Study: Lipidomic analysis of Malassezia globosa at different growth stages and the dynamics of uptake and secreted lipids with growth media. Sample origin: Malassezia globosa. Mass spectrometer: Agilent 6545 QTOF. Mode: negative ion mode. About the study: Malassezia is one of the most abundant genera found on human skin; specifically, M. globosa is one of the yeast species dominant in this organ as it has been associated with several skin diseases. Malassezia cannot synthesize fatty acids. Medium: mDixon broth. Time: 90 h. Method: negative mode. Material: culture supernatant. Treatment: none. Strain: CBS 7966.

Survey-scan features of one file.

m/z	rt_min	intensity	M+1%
446.322	6.04	1.2e3	-
104.022	6.04	9.1e2	-
175.021	6.05	1.6e3	-
112.006	6.07	9.9e2	-
201.023	6.08	1.7e3	-
753.503	6.09	1.4e3	-
709.476	6.12	2.2e3	-
231.011	6.12	1.0e3	-
219.028	6.12	1.3e3	-
119.025	6.14	1.1e3	-
157.872	6.15	1.3e3	-
113.004	6.16	1.0e3	-
233.009	6.16	2.0e3	-
328.238	6.20	1.4e3	-
176.020	6.20	1.2e3	-
177.016	6.21	1.3e3	-
171.832	6.21	1.3e3	-
247.023	6.21	9.9e2	-
103.002	6.25	1.6e3	-
220.028	6.25	1.3e3	-
265.149	6.26	9.8e2	-
174.828	6.26	1.9e3	-
232.012	6.26	1.3e3	-
147.009	6.27	1.5e3	-
245.029	6.27	9.7e2	-
413.273	6.27	1.3e3	-
230.015	6.28	1.2e3	-
246.027	6.29	1.5e3	-
190.019	6.29	1.0e3	-
175.004	6.30	2.1e3	-
174.007	6.30	1.6e3	-
221.024	6.30	1.1e3	-
248.025	6.31	1.7e3	-
192.014	6.31	1.0e3	-
246.025	6.32	1.1e3	-
174.025	6.32	1.5e3	-
160.009	6.32	9.8e2	-
822.593	6.34	1.2e3	-
132.923	6.34	9.4e2	-
156.014	6.35	1.0e3	-
247.025	6.36	1.6e3	-
380.318	6.36	1.1e3	-
823.595	6.36	9.5e2	-
109.041	6.36	1.6e3	-
487.308	6.37	1.5e3	-
187.003	6.38	1.8e3	-
249.021	6.38	1.6e3	-
203.033	6.38	9.2e2	-
146.012	6.40	1.3e3	-
239.060	6.42	1.4e3	-
293.179	6.43	1.9e3	-
421.228	6.43	1.4e3	-
132.923	6.43	1.2e3	-
395.265	6.43	1.1e3	-
409.280	6.44	1.7e3	-
423.296	6.44	9.7e2	41
130.041	6.44	9.7e2	-
297.154	6.44	9.2e2	-
223.029	6.45	1.5e3	-
265.149	6.45	1.1e3	-
241.218	6.46	1.3e3	-
313.080	6.47	1.2e3	-
313.218	6.47	9.1e2	-
514.325	6.48	9.2e2	-
354.303	6.53	1.6e3	-
702.535	6.54	9.7e2	54
186.007	6.54	1.2e3	-
232.013	6.55	1.6e3	-
247.025	6.55	1.2e3	-
217.035	6.56	1.0e3	-
248.024	6.56	1.9e3	-
177.016	6.57	1.0e3	-
246.027	6.58	1.3e3	-
187.003	6.59	1.8e3	-
247.024	6.60	1.3e3	-
141.020	6.61	9.2e2	-
104.997	6.62	1.4e3	-
368.318	6.62	1.1e3	-
429.269	6.63	1.1e3	-
107.025	6.63	1.3e3	-
293.179	6.65	1.5e3	-
119.025	6.65	1.2e3	-
133.010	6.66	1.9e3	-
115.921	6.66	1.8e3	-
822.591	6.66	1.7e3	-
105.017	6.66	1.5e3	-
467.246	6.66	1.4e3	-
116.025	6.66	1.1e3	-
239.060	6.66	1.1e3	-
439.251	6.67	1.9e3	41
482.261	6.67	1.9e3	-
417.324	6.67	1.1e3	-
483.259	6.67	1.4e3	44
139.007	6.68	1.4e3	-
969.003	6.69	9.7e2	-
263.036	6.71	9.3e2	-
913.561	6.71	9.6e2	-
177.017	6.72	1.1e3	-
174.024	6.73	1.6e3	-
249.021	6.77	2.1e3	-
221.024	6.77	9.4e2	-
128.998	6.77	1.3e3	-
159.022	6.78	9.5e2	-
514.325	6.79	1.1e3	-
248.025	6.80	2.2e3	-
113.003	6.80	1.6e3	-
132.013	6.80	1.3e3	-
149.004	6.80	1.0e3	-
202.999	6.84	1.0e3	-
146.012	6.85	1.3e3	-
394.334	6.86	1.6e3	38
192.014	6.86	9.7e2	-
104.021	6.87	1.4e3	-
219.029	6.88	1.6e3	-
104.997	6.88	1.5e3	-
107.025	6.88	1.5e3	-
530.319	6.88	9.6e2	-
245.029	6.89	1.0e3	-
231.014	6.89	9.5e2	-
200.021	6.90	9.2e2	-
218.032	6.91	1.6e3	-
148.008	6.91	1.2e3	-
129.021	6.93	1.9e3	-
201.023	6.93	1.8e3	-
232.013	6.93	1.7e3	-
235.023	6.93	1.1e3	-
267.234	6.93	1.3e3	-
159.026	6.95	9.3e2	-
206.016	6.96	1.1e3	-
175.021	6.96	1.8e3	-
263.035	6.97	9.0e2	-
246.027	6.98	1.8e3	-
160.009	6.99	9.6e2	-
176.020	7.00	1.0e3	-
132.020	7.00	9.3e2	-
161.005	7.01	1.2e3	-
233.009	7.03	2.3e3	-
305.250	7.05	2.3e3	23
262.038	7.07	9.7e2	-
207.010	7.07	9.7e2	-
186.007	7.08	1.7e3	-
125.899	7.08	1.5e3	-
174.007	7.10	2.4e3	-
187.003	7.10	2.0e3	-
488.313	7.10	1.3e3	-
147.008	7.11	1.5e3	-
231.012	7.11	1.0e3	-
177.001	7.13	9.3e2	-
191.016	7.14	1.7e3	-
724.518	7.14	1.6e3	66
218.929	7.14	1.0e3	-
189.022	7.14	9.4e2	-
149.004	7.15	1.4e3	-
104.997	7.17	1.3e3	-
139.007	7.18	1.3e3	-
247.025	7.19	1.6e3	-
156.014	7.19	1.1e3	-
249.021	7.20	2.0e3	-
112.006	7.20	1.0e3	-
231.013	7.20	9.8e2	-
206.014	7.21	1.1e3	-
160.007	7.23	9.4e2	-
103.001	7.23	1.4e3	-
486.314	7.24	2.3e3	-
109.040	7.24	1.2e3	-
230.014	7.24	1.1e3	-
221.024	7.24	9.7e2	-
517.377	7.25	1.1e3	-
473.350	7.26	1.6e3	-
185.010	7.26	9.5e2	-
160.009	7.26	9.6e2	-
148.008	7.27	1.2e3	-
177.017	7.27	1.1e3	-
220.028	7.27	9.5e2	-
173.027	7.27	9.5e2	-
488.312	7.28	1.4e3	31
515.323	7.29	2.4e3	-
130.040	7.29	9.9e2	-
132.923	7.30	1.2e3	-
105.017	7.31	1.7e3	-
458.262	7.31	1.4e3	-
121.040	7.31	1.1e3	-
382.334	7.32	2.4e3	-
306.253	7.32	1.5e3	-
416.326	7.32	1.2e3	-
512.480	7.32	1.1e3	-
299.027	7.32	1.3e3	-
368.319	7.32	1.1e3	-
473.310	7.32	9.9e2	-
321.212	7.32	9.6e2	-
256.253	7.33	2.2e3	-
301.240	7.33	1.9e3	-
625.487	7.33	1.8e3	35
309.176	7.33	1.5e3	-
389.254	7.33	1.4e3	-
746.617	7.33	1.3e3	-
381.233	7.33	1.3e3	30
481.335	7.33	1.1e3	51
373.242	7.33	1.1e3	-
565.381	7.33	1.0e3	-
